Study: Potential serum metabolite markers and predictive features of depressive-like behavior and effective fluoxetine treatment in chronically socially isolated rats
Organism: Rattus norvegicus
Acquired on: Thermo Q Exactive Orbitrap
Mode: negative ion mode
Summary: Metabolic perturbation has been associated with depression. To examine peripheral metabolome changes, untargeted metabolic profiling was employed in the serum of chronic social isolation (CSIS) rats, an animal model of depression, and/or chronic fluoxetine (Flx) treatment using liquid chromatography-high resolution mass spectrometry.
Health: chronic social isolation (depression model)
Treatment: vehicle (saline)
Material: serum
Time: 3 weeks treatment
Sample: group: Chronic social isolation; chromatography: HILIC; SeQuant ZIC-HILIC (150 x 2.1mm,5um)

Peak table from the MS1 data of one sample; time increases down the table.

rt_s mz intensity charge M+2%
1113 116.9084 2.6e5 - -
1113 118.9054 2.5e5 - -
1113 248.9605 4.6e4 - -
1113 89.0016 3.8e4 - -
1113 243.9680 1.9e4 - -
1113 166.8340 1.7e4 - -
1113 69.0094 1.5e4 - -
1113 452.9226 1.1e4 - -
1113 130.9587 9.5e3 - -
1113 245.8746 7.3e3 - -
1113 150.9925 6.9e3 - -
1113 394.8902 6.5e3 - -
1117 75.0089 3.6e5 - -
1117 89.0474 7.3e4 - -
1117 180.9739 6.1e4 - -
1117 145.0518 5.0e4 - -
1117 89.0343 4.5e4 - -
1117 185.8459 1.7e4 - -
1117 300.9625 1.3e4 - -
1117 282.9576 7.7e3 - -
1120 73.9707 8.2e4 - -
1120 224.0780 1.1e4 - -
1120 88.9896 6.9e3 - -
1123 302.9419 1.2e4 - -
1123 338.1974 6.5e3 - -
1127 126.9374 3.6e5 - -
1127 91.0293 2.8e5 - -
1127 101.0254 2.5e5 - -
1127 204.0486 7.0e3 - -
1130 96.9704 4.9e4 - -
1130 129.0206 2.4e4 - -
1130 324.9239 2.0e4 - -
1130 337.0127 1.3e4 - -
1130 161.8435 1.0e4 - -
1130 152.0363 8.8e3 - -
1130 319.2277 8.4e3 - -
1130 178.9499 7.2e3 - -
1130 160.0229 7.1e3 - -
1130 185.8664 6.6e3 - -
1133 89.0074 2.0e4 - -
1140 75.0090 3.6e5 - -
1140 169.0879 1.0e4 - -
1140 125.8743 7.6e3 - -
1143 89.0340 4.2e4 - -
1143 89.0155 3.8e4 - -
1143 89.0178 2.9e4 - -
1143 85.0298 7.5e3 - -
1146 71.0139 9.4e4 - -
1146 77.0157 1.3e4 - -
1146 118.0604 9.7e3 - -
1146 218.9640 6.9e3 - -
1146 166.0519 6.9e3 - -
1146 229.9374 6.5e3 - -
1146 139.0160 6.5e3 - -
1150 89.0225 3.1e5 - -
1150 91.0293 2.5e5 - -
1150 89.0162 4.9e4 - -
1150 94.0055 7.5e3 - -
1153 89.0027 7.3e4 - -
1153 130.9311 5.6e4 - -
1153 89.0328 5.3e4 - -
1153 89.0424 1.9e4 - -
1153 112.9829 1.5e4 - -
1153 74.0249 1.0e4 - -
1153 75.9666 7.3e3 - -
1156 101.0254 2.4e5 - -
1156 115.0162 2.3e4 - -
1156 326.9031 1.5e4 - -
1156 68.9957 1.4e4 - -
1156 240.9470 1.0e4 - -
1156 129.0400 9.4e3 - -
1156 112.0054 9.2e3 - -
1156 184.8954 6.4e3 - -
1160 159.8705 3.0e4 - -
1160 188.9215 7.5e3 - -
1163 256.9366 1.7e4 - -
1163 368.9500 1.1e4 - -
1166 75.0089 3.8e5 - -
1166 129.0570 3.4e5 - -
1166 116.9084 2.7e5 - -
1166 131.0725 1.1e5 - -
1166 121.0308 1.0e5 1 -
1166 316.9476 3.3e4 - -
1166 112.9910 1.7e4 - -
1166 306.9189 9.5e3 - -
1166 360.9741 8.6e3 - -
1166 146.0258 8.4e3 - -
1166 127.0045 7.8e3 - -
1166 176.8181 6.7e3 - -
1166 392.9110 6.5e3 - -
1170 126.9371 5.4e5 1 64
1170 160.8430 3.1e5 - -
1170 118.9054 2.8e5 - -
1170 128.0366 1.2e5 - -
1170 121.9145 9.6e3 - -
1170 78.9594 8.5e3 - -
1170 165.9069 8.5e3 - -
1170 247.8714 7.8e3 - -
1170 236.1059 7.3e3 - -
1170 78.9862 6.9e3 - -
1176 91.0293 2.6e5 - -
1176 101.0254 1.9e5 - -
1176 89.0357 3.6e4 - -
1176 232.9755 2.5e4 - -
1176 112.9829 1.4e4 - -
1176 127.0035 7.1e3 - -
1179 75.0090 3.5e5 - -
1179 89.0475 7.5e4 - -
1179 89.0017 4.2e4 - -
1179 278.9805 8.4e3 - -
1179 185.0827 7.1e3 - -
1179 245.9474 7.0e3 - -
1186 89.0037 5.1e4 - -
1186 89.0192 3.9e4 - -
1186 89.0333 3.7e4 - -
1186 219.0150 7.7e3 - -
1189 120.9024 8.5e4 - -
1189 89.0345 4.6e4 - -
1193 75.0089 3.8e5 - -
1193 116.9084 2.5e5 - -
1193 101.0254 2.1e5 - -
1193 138.0320 2.3e4 - -
1193 121.0722 1.1e4 - -
1193 233.1549 1.0e4 - -
1193 119.0264 9.3e3 - -
1193 78.9191 8.8e3 - -
1193 153.0315 8.0e3 - -
1193 103.9212 8.0e3 - -
1193 224.0780 7.1e3 - -
1196 71.0139 8.6e4 - -
1196 124.8868 8.4e3 - -
1196 152.0364 8.2e3 - -
1196 162.8363 7.3e3 - -
1196 199.0270 6.7e3 - -
1199 89.0016 3.5e4 - -
1199 263.0083 3.3e4 - -
1199 89.0066 2.0e4 - -
1199 174.9480 2.0e4 - -
1199 310.9309 1.5e4 - -
1199 386.8939 1.1e4 - -
1199 161.0273 6.6e3 - -
1202 218.9826 2.6e5 1 3
1202 191.9470 2.7e4 - -
1202 416.9275 1.9e4 - -
1202 208.9540 1.5e4 - -
1202 193.8776 1.5e4 - -
1202 235.9726 1.4e4 - -
1202 354.9569 1.3e4 - -
1202 460.9534 1.2e4 - -
1202 150.9550 1.0e4 - -
1202 265.1478 8.1e3 - -
1202 388.8737 8.0e3 - -
1206 129.0572 3.1e5 - -
1206 304.9138 9.8e4 - -
1206 178.9498 9.2e4 - -
1206 89.0027 7.0e4 - -
1206 320.8862 5.9e4 - -
1206 348.9399 3.6e4 - -
1206 330.9959 2.3e4 - -
1206 392.9662 2.0e4 - -
1206 130.9667 1.5e4 - -
1206 77.0156 1.4e4 - -
1206 130.8763 1.2e4 - -
1206 450.8435 9.2e3 - -
1206 232.9982 8.9e3 - -
1206 186.9236 8.3e3 - -
1206 140.0112 6.6e3 - -
1209 116.9084 2.0e5 - -
1209 188.9725 8.2e4 - -
1209 242.9435 6.4e4 - -
1209 88.0412 1.0e4 - -
1209 174.8657 9.8e3 - -
1209 118.0172 7.2e3 - -
1209 130.9588 7.2e3 - -
1212 146.9624 4.2e5 1 1
1212 160.8430 2.8e5 - -
1212 118.9054 2.1e5 - -
1212 101.0254 2.0e5 - -
1212 122.0260 1.1e5 - -
1212 164.9281 4.3e4 - -
1212 318.9069 1.9e4 - -
1212 127.8714 9.4e3 - -
1212 159.9802 8.2e3 - -
1212 149.8883 7.6e3 - -
1212 210.9510 7.3e3 - -
1212 118.0061 7.3e3 - -
1216 118.9675 8.7e4 - -
1216 286.9696 4.1e4 1 -
1216 174.9650 2.9e4 - -
1216 129.0206 2.6e4 - -
1216 372.9013 1.6e4 - -
1216 197.0228 1.4e4 - -
1216 182.9467 1.4e4 - -
1216 166.9252 1.3e4 - -
1216 174.9678 1.1e4 - -
1216 221.9929 1.0e4 - -
1216 132.8711 8.8e3 - -
1216 100.9545 8.4e3 - -
1216 177.0129 7.0e3 - -
1219 89.0474 7.5e4 - -
1219 149.0254 1.5e4 - -
1219 177.9530 8.0e3 - -
1219 163.0411 7.3e3 - -
1222 398.9832 1.1e4 - -
1222 172.9775 8.8e3 - -
1225 75.0090 3.2e5 - -
1225 92.0076 7.6e4 - -
1225 180.0603 8.1e3 - -
1229 121.0420 9.5e3 - -
1229 147.0675 7.3e3 - -
1232 61.9882 3.9e5 - -
1232 128.9342 2.8e5 - -
1232 121.0056 1.0e4 - -
1235 75.0089 3.7e5 - -
1235 116.9084 2.7e5 - -
1235 118.9053 2.6e5 - -
1235 89.0340 4.6e4 - -
1235 215.0334 9.0e3 - -
1239 89.0026 7.2e4 - -
1239 84.9436 1.5e4 - -
1239 185.0129 1.1e4 - -
1239 247.8716 6.7e3 - -
1239 115.0049 6.4e3 - -
1242 101.0254 1.8e5 - -
1242 187.1347 7.7e3 - -
1242 240.9468 7.3e3 - -
1242 153.0316 7.0e3 - -
1245 77.0155 1.0e4 - -
1245 155.0724 6.6e3 - -
1245 135.0464 6.5e3 - -
1248 61.9883 4.2e5 - -
1248 89.0478 5.7e4 - -
1248 93.0086 3.4e4 - -
1248 132.0759 9.4e3 - -
1248 268.9520 8.4e3 - -
1248 338.1974 7.1e3 - -
1248 139.0048 6.5e3 - -
1255 118.9054 2.4e5 - -
1255 170.8341 4.8e4 - -
1255 168.8372 3.2e4 - -
1255 172.8308 2.3e4 - -
1255 94.0395 1.2e4 - -
1255 174.8295 1.1e4 - -
1255 128.0543 1.1e4 - -
1255 224.8885 8.7e3 - -
1255 170.9452 7.4e3 - -
1258 77.0155 1.2e4 - -
1258 204.0484 7.5e3 - -
1258 164.0363 6.7e3 - -
1268 89.0472 6.9e4 - -
1268 89.0430 1.6e4 - -
1271 75.0089 3.6e5 - -
1271 112.0417 1.2e4 - -
1271 146.0259 8.5e3 - -
1275 160.8430 4.8e5 - -
1275 116.9084 2.6e5 - -
1275 118.9054 2.4e5 - -
1275 89.0033 6.7e4 - -
1275 180.9244 9.5e3 - -
1275 164.0727 7.2e3 - -
1275 178.8436 6.9e3 - -
1278 129.0572 3.0e5 - -
1278 197.9637 2.7e4 - -
1281 115.0220 2.3e4 - -
1281 159.1036 1.3e4 - -
1281 245.8746 8.8e3 - -
1281 163.0411 6.8e3 - -
1285 324.9238 1.7e4 - -
1285 95.0257 1.3e4 - -
1285 188.0571 9.7e3 - -
1288 137.0255 7.9e4 - -
1288 337.0129 8.2e3 - -
1288 220.8534 7.9e3 - -
1291 112.9910 1.5e4 - -
1291 368.9499 1.3e4 - -
1291 292.9865 1.2e4 - -
1291 326.9031 1.1e4 - -
1291 176.8441 1.1e4 - -
1291 103.9529 1.1e4 - -
1291 121.0056 7.3e3 - -
1291 310.9308 7.0e3 - -
1295 91.0293 2.4e5 - -
1295 136.8643 1.8e5 - -
1295 187.0427 3.0e4 - -
1295 136.0415 1.7e4 - -
1295 221.0127 1.7e4 - -
1295 161.8435 1.6e4 - -
1295 114.0572 7.3e3 - -
1295 61.9889 7.1e3 - -
1295 124.8869 6.6e3 - -
1295 265.1478 6.4e3 - -
1298 75.0090 3.3e5 - -
1298 94.0054 9.8e3 - -
1298 238.9319 6.8e3 - -
1298 176.8182 6.5e3 - -
1301 127.0049 7.3e3 - -
1301 180.0604 6.9e3 - -
1305 89.0026 6.8e4 - -
1305 89.0164 4.3e4 - -
1305 132.8711 1.1e4 - -
1305 186.0463 9.5e3 - -
1305 161.0273 8.0e3 - -
1305 153.0316 7.3e3 - -
1308 160.8430 4.9e5 - -
1308 126.9393 8.7e3 - -
1311 101.0254 1.7e5 - -
1311 120.9025 8.5e4 - -
1311 129.0206 2.2e4 - -
1311 136.0527 7.7e3 - -
1311 221.1550 7.0e3 - -
1311 148.0449 6.7e3 - -
1314 243.9680 1.2e4 - -
1314 112.0054 8.7e3 - -
1314 187.0088 8.3e3 - -
1314 82.9722 8.2e3 - -
1314 114.9354 7.3e3 - -
1318 86.0253 8.4e3 - -
1318 191.9946 8.0e3 - -
1318 215.0103 7.7e3 - -
1318 215.0334 7.1e3 - -
1318 247.8716 7.0e3 - -
1318 164.0476 6.9e3 - -
1318 334.8629 6.6e3 - -
1321 269.0254 1.1e4 - -
1321 190.9203 7.3e3 - -
1321 304.0251 6.7e3 - -
1328 129.0572 3.0e5 - -
1328 63.9925 7.7e3 - -
1331 75.0089 3.6e5 - -
1331 116.9084 2.4e5 - -
1331 101.0254 1.7e5 - -
1331 86.0002 1.3e5 - -
1331 89.0475 6.5e4 - -
1331 139.0048 8.8e3 - -
1334 302.9633 1.0e4 - -
1334 262.9112 7.9e3 - -
1334 243.9130 6.8e3 - -
1338 192.9294 4.1e5 1 37
1338 146.9245 2.0e5 - -
1338 148.9198 7.7e4 - -
1338 190.9504 3.9e4 - -
1338 102.9345 2.8e4 - -
1338 338.8589 1.6e4 - -
1338 150.9174 1.5e4 - -
1338 89.9264 1.3e4 - -
1338 208.9404 7.9e3 - -
1338 326.9243 7.2e3 - -
1338 340.8590 6.5e3 - -
1341 92.9298 3.0e4 - -
1341 148.9400 2.5e4 - -
1341 82.9464 2.3e4 - -
1341 206.9450 2.0e4 - -
1341 336.8799 1.5e4 - -
1341 260.9161 1.4e4 - -
1341 258.9368 8.4e3 - -
1341 150.9354 8.1e3 - -
1341 195.9248 7.2e3 - -
1344 196.9224 2.0e4 - -
1344 236.9552 1.5e4 - -
1344 234.9759 1.2e4 - -
1344 136.8958 1.1e4 - -
1344 94.0055 9.7e3 - -
1347 125.0368 7.1e3 - -
1347 174.9609 6.9e3 - -
1347 229.9374 6.5e3 - -
1351 89.0020 5.6e4 - -
1354 101.0254 1.6e5 - -
1354 120.9025 7.8e4 - -
1354 126.9391 8.1e3 - -
1354 240.9467 6.7e3 - -
1357 122.8996 1.2e4 - -
1357 123.0294 1.0e4 - -
1357 130.9848 1.0e4 - -
1361 193.9273 1.6e4 - -
1364 89.0157 4.5e4 - -
1364 149.0464 7.8e3 - -
1364 199.0271 7.0e3 - -
1367 91.0073 1.7e4 - -
1367 77.0157 1.5e4 - -
1367 278.9806 1.4e4 - -
1367 179.9248 1.1e4 - -
1367 201.9273 9.3e3 - -
1367 163.8738 8.2e3 - -
1370 136.9109 3.3e4 - -
1370 190.9198 2.3e4 - -
1370 243.9130 2.1e4 - -
1370 268.9348 1.5e4 - -
1370 254.8057 1.3e4 - -
1370 408.8226 1.2e4 - -
1370 124.8869 1.2e4 - -
1370 108.0467 9.1e3 - -
1370 378.9053 8.2e3 - -
1370 218.9696 8.0e3 - -
1370 212.9023 7.6e3 - -
1370 350.8741 7.5e3 - -
1370 239.9006 7.5e3 - -
1370 191.9599 7.2e3 - -
1370 153.0316 6.9e3 - -
1370 190.8585 6.4e3 - -
1374 144.9604 1.5e5 1 -
